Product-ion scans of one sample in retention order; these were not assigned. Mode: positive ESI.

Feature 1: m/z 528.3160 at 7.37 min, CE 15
528.316 : 100.0
407.161 : 2.2
483.212 : 2.2
405.126 : 2.0
330.090 : 2.0
497.985 : 1.9
252.111 : 1.8
412.199 : 1.8
85.047 : 1.8
385.913 : 1.7
493.762 : 1.7
426.065 : 1.6
459.457 : 1.6
520.793 : 1.6
133.083 : 1.6
251.095 : 1.6
267.883 : 1.6
484.399 : 1.6
355.133 : 1.4
355.006 : 1.4
283.136 : 1.4
160.007 : 1.3
240.190 : 1.3
401.027 : 1.3
116.983 : 1.2
388.182 : 1.2
225.042 : 1.2
216.098 : 1.2

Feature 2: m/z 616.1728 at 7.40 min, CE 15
616.173 : 100.0
557.160 : 77.2
498.147 : 43.9
558.163 : 28.0
499.150 : 15.7
559.165 : 6.1
497.140 : 5.4
500.155 : 2.3
483.123 : 2.3
484.131 : 1.6

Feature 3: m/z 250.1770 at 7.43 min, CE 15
150.907 : 100.0
167.918 : 79.5
186.134 : 64.6
123.122 : 61.3
165.020 : 56.1
132.154 : 53.0
137.887 : 46.2
150.915 : 45.6
132.901 : 41.0
162.062 : 39.8
184.894 : 38.1
132.905 : 37.4
148.908 : 36.5
176.018 : 36.5
178.064 : 34.8
117.058 : 33.2
216.881 : 33.1
147.114 : 30.8
167.856 : 29.8
219.006 : 29.8
236.280 : 29.8
133.902 : 29.5
149.899 : 28.9
140.911 : 28.2
169.099 : 26.1
189.866 : 24.9
149.904 : 24.0
119.900 : 23.2

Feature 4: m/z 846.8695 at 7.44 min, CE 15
822.431 : 100.0
817.236 : 82.4
130.049 : 71.5
791.464 : 67.9
647.340 : 60.7
129.103 : 55.5
612.917 : 55.3
120.080 : 54.3
761.457 : 53.4
777.905 : 52.5
185.160 : 51.6
278.122 : 50.7
390.719 : 50.7
821.020 : 49.8
129.066 : 48.9
378.204 : 48.9
753.401 : 48.0
647.427 : 46.2
629.306 : 45.3
618.145 : 42.6
173.076 : 42.5
159.088 : 41.7
179.154 : 41.7
216.133 : 40.8
481.201 : 40.8
823.094 : 40.8
490.733 : 39.9
231.113 : 38.0

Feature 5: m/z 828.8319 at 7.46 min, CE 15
564.606 : 100.0
207.112 : 52.7
781.761 : 48.0
110.070 : 46.7
310.180 : 46.0
598.360 : 46.0
351.104 : 45.3
628.485 : 44.7
702.330 : 44.7
665.308 : 43.3
813.415 : 42.7
338.411 : 41.3
489.843 : 40.0
185.164 : 38.0
723.417 : 36.7
695.693 : 34.7
178.130 : 34.5
320.151 : 34.0
606.323 : 34.0
646.362 : 34.0
383.046 : 33.3
682.600 : 33.3
335.939 : 32.7
304.095 : 32.0
639.713 : 32.0
454.736 : 31.3
737.373 : 31.3
84.081 : 30.7

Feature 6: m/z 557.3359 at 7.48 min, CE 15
557.337 : 100.0
175.152 : 1.9
120.083 : 1.7
81.025 : 1.6
355.961 : 1.5
284.786 : 1.3
190.006 : 1.2
77.990 : 1.1
69.882 : 1.1
98.023 : 1.1
97.971 : 1.1
58.894 : 1.1
76.108 : 1.0
121.087 : 1.0
271.958 : 1.0
496.373 : 0.9
54.951 : 0.9
548.416 : 0.9
290.282 : 0.9
552.989 : 0.9
164.105 : 0.9
367.752 : 0.8
126.058 : 0.8
214.950 : 0.8
192.078 : 0.7
301.276 : 0.7
535.191 : 0.7
414.277 : 0.6

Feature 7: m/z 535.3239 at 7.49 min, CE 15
535.324 : 100.0
120.081 : 1.3
502.254 : 1.1
530.642 : 0.9
171.121 : 0.8
520.259 : 0.7
345.185 : 0.7
160.842 : 0.7
286.156 : 0.7
398.202 : 0.5
148.006 : 0.5
492.962 : 0.5
452.219 : 0.5

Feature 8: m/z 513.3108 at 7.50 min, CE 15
513.311 : 100.0
260.773 : 2.1
494.291 : 1.1
379.180 : 1.1
427.775 : 1.0
377.234 : 0.9
471.357 : 0.8
491.932 : 0.8
506.288 : 0.8
373.212 : 0.7
271.055 : 0.7
492.271 : 0.7
140.068 : 0.7
298.060 : 0.6
455.183 : 0.6
484.108 : 0.6
411.123 : 0.5
323.024 : 0.5
483.789 : 0.5
502.664 : 0.5

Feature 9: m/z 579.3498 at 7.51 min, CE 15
579.352 : 100.0
574.979 : 1.7
422.405 : 1.3
532.165 : 1.1
537.609 : 1.1
125.001 : 0.8
420.515 : 0.8
436.171 : 0.8
560.339 : 0.8
133.946 : 0.7
484.767 : 0.7
133.085 : 0.6
97.100 : 0.6
553.331 : 0.6
126.097 : 0.6
275.027 : 0.6
409.880 : 0.6
536.607 : 0.5
394.960 : 0.5
493.666 : 0.5
302.173 : 0.5

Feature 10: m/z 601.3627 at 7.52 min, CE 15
601.363 : 100.0
436.309 : 3.6
451.244 : 1.6
201.034 : 1.5
529.147 : 1.5
203.104 : 1.5
451.122 : 1.3
507.709 : 1.3
323.904 : 1.2
572.292 : 1.2
557.127 : 1.1
482.265 : 1.1
185.132 : 1.1
542.160 : 1.1
565.669 : 1.1
557.013 : 1.0
544.717 : 0.9
427.136 : 0.9
544.329 : 0.9
247.059 : 0.9
354.260 : 0.9
386.300 : 0.9
288.137 : 0.8
453.028 : 0.8
507.271 : 0.8
491.084 : 0.8
255.175 : 0.8
358.340 : 0.8

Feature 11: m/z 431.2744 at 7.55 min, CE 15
431.274 : 100.0

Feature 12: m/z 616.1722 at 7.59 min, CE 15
616.173 : 100.0
557.160 : 75.0
498.147 : 38.5
558.163 : 27.9
499.150 : 12.9
559.165 : 5.4
497.141 : 4.3
500.153 : 2.5
483.120 : 1.9

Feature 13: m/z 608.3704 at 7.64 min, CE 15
608.369 : 100.0
235.793 : 0.8
579.251 : 0.7
87.045 : 0.6
536.483 : 0.6
505.797 : 0.5
492.293 : 0.5
605.037 : 0.5

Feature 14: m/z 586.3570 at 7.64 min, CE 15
586.357 : 100.0
440.224 : 1.3
570.306 : 0.8
184.073 : 0.6
518.477 : 0.6
428.936 : 0.6
563.842 : 0.6
389.372 : 0.5
580.347 : 0.5
528.316 : 0.5
571.591 : 0.5

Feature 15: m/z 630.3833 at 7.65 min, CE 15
630.383 : 100.0
622.877 : 2.0
608.690 : 1.9
400.158 : 1.5
610.027 : 1.5
508.172 : 1.1
177.115 : 1.0
609.024 : 0.9
195.081 : 0.9
613.852 : 0.7
168.054 : 0.7
516.110 : 0.7
608.704 : 0.7
333.205 : 0.7
601.377 : 0.7
607.314 : 0.6
611.317 : 0.6
555.153 : 0.6
173.998 : 0.6
617.982 : 0.6
408.296 : 0.6
555.493 : 0.6
573.350 : 0.6
615.154 : 0.6
86.096 : 0.5
236.273 : 0.5
351.192 : 0.5
621.171 : 0.5

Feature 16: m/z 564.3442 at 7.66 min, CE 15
564.345 : 100.0
457.262 : 0.8
481.784 : 0.8
533.781 : 0.8
542.827 : 0.8
555.724 : 0.7
520.631 : 0.7
257.126 : 0.7
184.075 : 0.6
543.342 : 0.6
345.180 : 0.6
140.083 : 0.6
494.291 : 0.6
393.719 : 0.6
495.847 : 0.6
490.048 : 0.5
533.730 : 0.5
476.304 : 0.5

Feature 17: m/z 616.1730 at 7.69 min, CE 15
616.173 : 100.0
557.160 : 71.9
498.147 : 38.3
558.163 : 27.6
499.150 : 12.7
559.166 : 5.4
497.141 : 4.2
500.152 : 1.8
483.124 : 1.7

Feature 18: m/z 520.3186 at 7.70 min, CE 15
520.318 : 100.0
511.301 : 1.3
265.197 : 1.1
440.042 : 1.0
465.121 : 1.0
414.249 : 1.0
508.141 : 0.9
375.868 : 0.8
512.961 : 0.8
344.199 : 0.7
369.667 : 0.7
480.288 : 0.7
278.244 : 0.7
417.380 : 0.7
133.085 : 0.7
250.175 : 0.7
393.077 : 0.7
498.277 : 0.6
239.107 : 0.6
324.225 : 0.6
464.243 : 0.6
393.164 : 0.6
100.988 : 0.6
507.937 : 0.6
434.404 : 0.5
127.076 : 0.5
253.278 : 0.5
295.819 : 0.5

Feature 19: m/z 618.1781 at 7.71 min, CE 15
558.163 : 100.0
618.179 : 58.8
499.150 : 53.9
559.166 : 35.5
498.143 : 15.4
500.154 : 13.9
557.161 : 6.6
560.168 : 6.3
484.126 : 3.3
544.146 : 2.6
501.152 : 2.2

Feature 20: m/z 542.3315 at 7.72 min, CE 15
542.330 : 100.0
520.983 : 5.5
184.073 : 2.9
451.743 : 1.7
520.691 : 1.6
508.448 : 1.4
482.499 : 1.3
525.962 : 1.2
526.655 : 1.2
89.061 : 1.2
133.088 : 1.2
449.202 : 1.2
527.303 : 1.2
520.638 : 1.1
328.072 : 1.0
497.129 : 1.0
141.164 : 1.0
290.142 : 1.0
483.107 : 1.0
273.106 : 1.0
243.134 : 0.9
459.210 : 0.9
476.707 : 0.9
536.572 : 0.9
539.142 : 0.9
221.030 : 0.9
523.335 : 0.9
209.131 : 0.9

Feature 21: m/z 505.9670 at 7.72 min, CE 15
505.968 : 100.0
249.168 : 4.6
500.769 : 4.2
89.062 : 4.0
120.090 : 3.8
471.295 : 3.6
476.805 : 3.6
111.869 : 3.3
479.086 : 3.2
310.223 : 3.0
470.103 : 3.0
413.180 : 2.8
362.073 : 2.7
464.167 : 2.7
469.289 : 2.7
469.792 : 2.7
151.084 : 2.4
310.046 : 2.4
356.159 : 2.4
421.233 : 2.4
243.115 : 2.3
342.969 : 2.3
213.113 : 2.3
155.072 : 2.2
335.091 : 2.2
361.223 : 2.2
482.981 : 2.2
493.727 : 2.2

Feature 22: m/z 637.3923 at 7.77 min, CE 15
637.394 : 100.0
361.994 : 1.1
521.134 : 0.9
89.883 : 0.9
80.062 : 0.9
112.931 : 0.8
594.169 : 0.8
247.094 : 0.7
438.870 : 0.7
75.941 : 0.7
206.188 : 0.7
104.974 : 0.7
104.053 : 0.7
54.988 : 0.6
187.114 : 0.6
469.278 : 0.6
623.033 : 0.6
97.949 : 0.6
265.121 : 0.5
588.641 : 0.5
232.156 : 0.5
571.358 : 0.5
609.372 : 0.5
333.257 : 0.5

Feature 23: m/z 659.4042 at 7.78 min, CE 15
659.405 : 100.0
617.177 : 59.6
618.179 : 31.2
558.162 : 25.0
499.150 : 6.9
559.162 : 6.6
559.173 : 6.4
619.178 : 5.2
557.163 : 3.3
500.152 : 2.6
560.172 : 2.3
619.192 : 1.7
657.728 : 1.4
207.242 : 1.2

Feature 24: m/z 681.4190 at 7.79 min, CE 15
681.422 : 100.0
638.155 : 33.1
594.164 : 12.1
521.136 : 10.5
656.165 : 7.0
522.139 : 3.5
579.141 : 3.4
639.166 : 3.1
639.147 : 3.0
595.168 : 2.9
498.147 : 2.8
636.159 : 2.1
643.939 : 1.9
550.175 : 1.8
592.171 : 1.8
499.150 : 1.6
519.145 : 1.4
657.163 : 1.1
235.295 : 1.1
657.177 : 1.1
656.182 : 1.0
588.821 : 0.9
593.168 : 0.9
520.142 : 0.8
614.027 : 0.8
669.244 : 0.8
513.356 : 0.8
630.876 : 0.8

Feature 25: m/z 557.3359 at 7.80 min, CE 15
557.336 : 100.0
498.146 : 32.7
497.137 : 13.2
499.150 : 11.5
483.126 : 5.1
500.152 : 3.0
481.108 : 2.7
490.950 : 2.2
498.795 : 2.0
535.730 : 1.9
483.118 : 1.8
201.169 : 1.7
548.386 : 1.7
167.054 : 1.5
527.833 : 1.5
406.314 : 1.4
476.343 : 1.4
170.092 : 1.4
289.123 : 1.4
185.047 : 1.4
498.847 : 1.4
540.325 : 1.3
171.034 : 1.3
535.982 : 1.2
491.302 : 1.2
433.242 : 1.2
511.313 : 1.2
429.130 : 1.1

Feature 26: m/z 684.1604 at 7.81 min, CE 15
638.154 : 100.0
594.165 : 62.6
521.138 : 57.3
639.161 : 55.1
656.165 : 47.8
522.134 : 19.5
498.154 : 12.5
595.166 : 11.9
640.165 : 11.8
579.144 : 9.4
657.166 : 9.3
522.150 : 8.8
657.177 : 8.7
498.142 : 7.9
499.144 : 6.5
596.177 : 5.9
612.182 : 5.8
658.177 : 5.5
640.153 : 5.4
682.436 : 5.3
682.407 : 4.7
641.165 : 4.2
639.534 : 4.2
535.149 : 4.0
618.981 : 3.9
501.167 : 3.6
642.749 : 3.6
639.186 : 3.5

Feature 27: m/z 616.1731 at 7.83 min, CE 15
616.173 : 100.0
557.160 : 68.2
498.147 : 35.4
558.163 : 26.9
499.150 : 11.7
559.165 : 5.1
497.141 : 4.8
500.153 : 2.3
483.124 : 1.9

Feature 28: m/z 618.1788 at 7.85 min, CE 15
558.163 : 100.0
499.150 : 52.7
618.179 : 51.6
559.166 : 33.2
500.152 : 16.1
498.145 : 15.3
557.159 : 8.0
560.167 : 3.6
498.133 : 3.1
485.135 : 2.6
484.126 : 2.4
501.157 : 2.4

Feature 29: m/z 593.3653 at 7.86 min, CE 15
593.366 : 100.0
582.213 : 2.1
297.920 : 2.0
507.280 : 1.5
479.276 : 1.4
159.035 : 1.1
577.588 : 1.1
560.634 : 1.1
490.053 : 1.1
405.235 : 0.9
563.339 : 0.9
133.087 : 0.8
394.235 : 0.8
397.232 : 0.8
471.093 : 0.8
393.199 : 0.8
561.095 : 0.8
487.278 : 0.8
558.350 : 0.8
155.068 : 0.7
566.068 : 0.7
463.664 : 0.7
569.341 : 0.7
457.459 : 0.7
485.366 : 0.7
264.144 : 0.6
486.284 : 0.6
514.821 : 0.6

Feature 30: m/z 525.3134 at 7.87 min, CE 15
525.314 : 100.0
299.184 : 7.4
493.820 : 6.6
438.311 : 6.1
509.607 : 5.6
462.939 : 5.3
103.861 : 4.9
406.441 : 4.3
520.432 : 4.1
89.061 : 4.1
243.120 : 3.8
509.798 : 3.7
345.191 : 3.5
510.144 : 3.5
476.481 : 3.5
505.301 : 3.5
455.217 : 3.2
286.836 : 3.1
429.194 : 3.1
481.969 : 3.1
329.193 : 3.0
495.764 : 3.0
254.123 : 2.9
490.318 : 2.9
499.519 : 2.9
284.814 : 2.9
491.806 : 2.8
491.797 : 2.7

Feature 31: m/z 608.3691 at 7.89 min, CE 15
608.370 : 100.0
228.939 : 1.5
73.928 : 1.2
588.686 : 1.2
123.952 : 1.1
97.039 : 1.0
335.174 : 1.0
136.024 : 1.0
114.055 : 0.9
118.092 : 0.9
428.768 : 0.9
589.023 : 0.9
216.925 : 0.7
229.250 : 0.6
221.762 : 0.6
260.159 : 0.6
540.804 : 0.6
359.198 : 0.5
586.854 : 0.5

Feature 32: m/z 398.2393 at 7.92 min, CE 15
398.237 : 100.0
308.089 : 21.7
391.078 : 20.5
153.087 : 19.7
187.077 : 18.1
279.024 : 18.1
187.005 : 16.5
184.072 : 15.3
163.150 : 14.9
317.305 : 14.9
157.061 : 14.5
248.794 : 14.5
342.201 : 13.3
127.008 : 12.9
247.060 : 12.5
117.960 : 11.3
136.988 : 11.3
386.159 : 11.3
235.052 : 10.9
391.237 : 9.6
145.029 : 9.3
193.215 : 9.3
292.053 : 9.3
213.055 : 8.9
298.007 : 8.9
137.936 : 8.4
233.036 : 8.4
360.174 : 8.4

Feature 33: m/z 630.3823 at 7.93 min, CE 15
630.383 : 100.0
593.359 : 0.9
270.116 : 0.8
485.287 : 0.8
606.845 : 0.8
608.855 : 0.7
593.371 : 0.6
621.131 : 0.6
544.984 : 0.6
514.150 : 0.6
248.109 : 0.6
491.277 : 0.6
566.779 : 0.5
469.693 : 0.5
579.282 : 0.5
580.946 : 0.5

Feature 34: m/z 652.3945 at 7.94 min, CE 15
652.394 : 100.0
614.183 : 10.7
555.163 : 5.6
614.168 : 4.7
615.180 : 3.4
611.616 : 2.1
622.389 : 2.0
638.163 : 1.8
617.844 : 1.5
632.707 : 1.5
496.150 : 1.5
594.158 : 1.3
641.398 : 1.3
638.139 : 1.3
593.381 : 1.2
622.882 : 1.2
615.870 : 1.1
521.138 : 1.1
89.058 : 1.1
525.790 : 1.1
546.158 : 1.0
568.450 : 1.0
579.127 : 1.0
497.159 : 1.0
606.089 : 1.0
617.350 : 1.0
555.243 : 0.9
632.750 : 0.9

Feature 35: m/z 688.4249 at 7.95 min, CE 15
688.425 : 100.0
667.397 : 2.4
667.079 : 2.2
628.711 : 1.5
559.258 : 1.4
667.418 : 1.4
652.401 : 1.2
652.895 : 1.2
666.738 : 1.1
685.411 : 1.1
86.098 : 1.1
686.751 : 1.0
456.771 : 1.0
103.074 : 0.9
685.883 : 0.9
625.605 : 0.9
627.711 : 0.9
586.040 : 0.8
685.525 : 0.8
536.314 : 0.8
392.174 : 0.8
458.983 : 0.8
640.104 : 0.8
622.877 : 0.7
648.395 : 0.7
669.710 : 0.7
510.313 : 0.7
666.034 : 0.7

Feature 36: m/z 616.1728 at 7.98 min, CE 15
616.173 : 100.0
557.160 : 67.8
498.147 : 35.8
558.163 : 26.0
499.150 : 11.5
559.166 : 5.2
497.140 : 4.0
500.153 : 2.4
483.122 : 1.8
543.146 : 1.4

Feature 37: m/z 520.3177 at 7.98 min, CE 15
520.319 : 100.0
520.642 : 8.6
519.288 : 0.8
519.308 : 0.8
520.789 : 0.7
519.807 : 0.6
519.964 : 0.6

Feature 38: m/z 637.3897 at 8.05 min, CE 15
637.390 : 100.0
175.077 : 0.6

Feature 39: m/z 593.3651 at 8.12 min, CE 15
593.365 : 100.0
593.692 : 4.0
593.015 : 0.5

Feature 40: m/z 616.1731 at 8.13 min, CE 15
616.173 : 100.0
557.160 : 67.4
498.148 : 34.6
558.163 : 23.9
499.150 : 11.7
559.162 : 3.6
497.142 : 3.5
483.124 : 2.7
500.152 : 1.6
559.175 : 1.4

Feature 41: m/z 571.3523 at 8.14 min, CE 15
571.353 : 100.0

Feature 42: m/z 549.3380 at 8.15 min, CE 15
549.339 : 100.0
549.666 : 5.3
549.369 : 0.5

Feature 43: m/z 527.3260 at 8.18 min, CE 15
527.326 : 100.0
60.076 : 0.6

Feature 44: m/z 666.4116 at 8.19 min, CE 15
666.412 : 100.0
666.735 : 4.3
665.444 : 2.9
665.429 : 1.1
666.450 : 1.0
666.460 : 0.7
666.062 : 0.5

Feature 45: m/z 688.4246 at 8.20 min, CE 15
688.425 : 100.0

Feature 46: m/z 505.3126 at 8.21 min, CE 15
505.313 : 100.0
505.641 : 4.1
505.588 : 0.6

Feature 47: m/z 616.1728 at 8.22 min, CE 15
616.173 : 100.0
557.160 : 65.3
498.147 : 34.5
558.162 : 26.0
499.149 : 11.1
497.140 : 5.0
559.163 : 4.1
500.155 : 2.0
483.118 : 1.3

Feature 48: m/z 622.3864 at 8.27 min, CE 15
622.386 : 100.0
622.711 : 8.9
621.414 : 3.4
622.425 : 1.2
621.376 : 0.5
622.553 : 0.5

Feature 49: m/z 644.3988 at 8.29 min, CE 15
644.399 : 100.0
622.718 : 0.6

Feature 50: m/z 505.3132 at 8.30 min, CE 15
505.313 : 100.0
485.953 : 1.0
485.966 : 0.8
437.260 : 0.7
486.295 : 0.7
87.063 : 0.6
89.059 : 0.6
372.218 : 0.6
145.017 : 0.5

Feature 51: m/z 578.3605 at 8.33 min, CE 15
578.360 : 100.0
578.684 : 18.3
577.388 : 1.7
578.393 : 1.4

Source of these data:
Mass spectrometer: Waters SYNAPT G2-S
